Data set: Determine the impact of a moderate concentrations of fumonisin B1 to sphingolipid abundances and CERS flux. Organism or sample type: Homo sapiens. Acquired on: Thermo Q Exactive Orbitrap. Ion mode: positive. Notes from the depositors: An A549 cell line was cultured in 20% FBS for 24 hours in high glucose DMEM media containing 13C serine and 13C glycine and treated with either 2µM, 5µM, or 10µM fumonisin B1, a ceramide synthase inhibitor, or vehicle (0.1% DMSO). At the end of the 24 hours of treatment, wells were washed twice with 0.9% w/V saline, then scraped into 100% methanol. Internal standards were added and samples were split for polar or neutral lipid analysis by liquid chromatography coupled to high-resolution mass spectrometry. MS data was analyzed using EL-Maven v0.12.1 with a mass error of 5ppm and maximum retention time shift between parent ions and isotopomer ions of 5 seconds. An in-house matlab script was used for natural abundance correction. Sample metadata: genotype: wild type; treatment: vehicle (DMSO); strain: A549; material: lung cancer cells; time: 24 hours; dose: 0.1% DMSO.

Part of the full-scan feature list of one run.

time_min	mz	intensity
10.57	769.499	1.6e5
10.58	787.523	1.9e6
10.58	764.526	1.1e6
10.58	809.504	4.6e5
10.58	882.569	1.7e5
10.59	777.585	2.4e5
10.59	796.263	1.7e5
10.59	953.513	1.7e5
10.60	774.281	1.2e6
10.60	791.308	7.7e5
10.60	931.532	4.9e5
10.60	872.529	4.2e5
10.60	910.553	2.1e5
10.60	609.468	1.8e5
10.60	764.544	1.6e5
10.60	844.585	1.5e5
10.61	649.519	1.1e6
10.61	926.576	1.1e6
10.61	690.507	4.7e5
10.61	872.657	4.7e5
10.61	686.182	3.0e5
10.61	744.235	2.5e5
10.61	996.802	2.3e5
10.61	587.503	1.9e5
10.61	566.418	1.6e5
10.61	535.509	1.5e5
10.61	828.565	1.7e6
10.61	681.428	4.2e5
10.61	746.250	2.5e5
10.61	800.581	1.5e5
10.62	776.580	4.9e5
10.62	564.507	3.4e5
10.62	1735.089	3.2e5
10.62	1730.131	3.0e5
10.62	1227.757	1.9e5
10.63	923.505	5.2e5
10.63	1787.119	4.8e5
10.63	661.438	3.2e5
10.63	706.538	2.8e5
10.63	698.454	2.0e5
10.63	760.265	1.8e5
10.63	1770.089	1.8e5
10.63	930.849	1.8e5
10.63	1648.071	1.7e5
10.64	929.513	8.2e5
10.64	1792.073	4.9e5
10.64	1771.091	3.2e5
10.64	592.321	3.2e5
10.64	500.472	2.4e5
10.64	691.510	2.3e5
10.64	788.544	1.8e5
10.65	751.522	1.1e6
10.65	879.579	8.0e5
10.65	1638.086	7.6e5
10.65	662.512	6.6e5
10.65	837.538	6.1e5
10.65	1660.068	3.0e5
10.65	1560.086	2.6e5
10.65	1637.069	1.8e5
10.65	575.539	1.7e5
10.65	1768.069	1.6e5
10.65	829.539	1.6e5
10.65	760.302	1.5e5
10.65	559.494	1.5e5
10.66	775.526	1.2e6
10.66	634.480	8.9e5
10.66	563.503	8.0e5
10.66	910.580	7.2e5
10.66	339.289	3.9e5
10.66	752.539	2.8e5
10.66	840.576	2.6e5
10.66	756.702	2.2e5
10.66	554.514	2.0e5
10.66	722.512	1.9e5
10.66	863.555	1.8e5
10.66	730.219	1.8e5
10.66	973.805	1.7e5
10.66	1814.051	1.7e5
10.66	1249.739	1.6e5
10.67	1226.809	3.3e5
10.67	797.507	2.4e5
10.67	773.504	2.2e5
10.67	793.323	1.9e5
10.68	776.297	2.0e6
10.68	732.234	2.3e5
10.68	748.229	1.8e5
10.69	908.562	5.5e5
10.69	798.279	3.7e5
10.69	477.466	3.5e5
10.69	824.580	2.3e5
10.69	868.569	2.1e5
10.69	845.530	1.7e5
10.69	802.520	1.7e5
10.69	891.301	1.6e5
10.70	663.516	2.8e5
10.70	774.573	1.9e5
10.71	748.512	2.8e5
10.71	445.120	2.2e5
10.71	1647.073	2.2e5
10.71	724.489	2.0e5
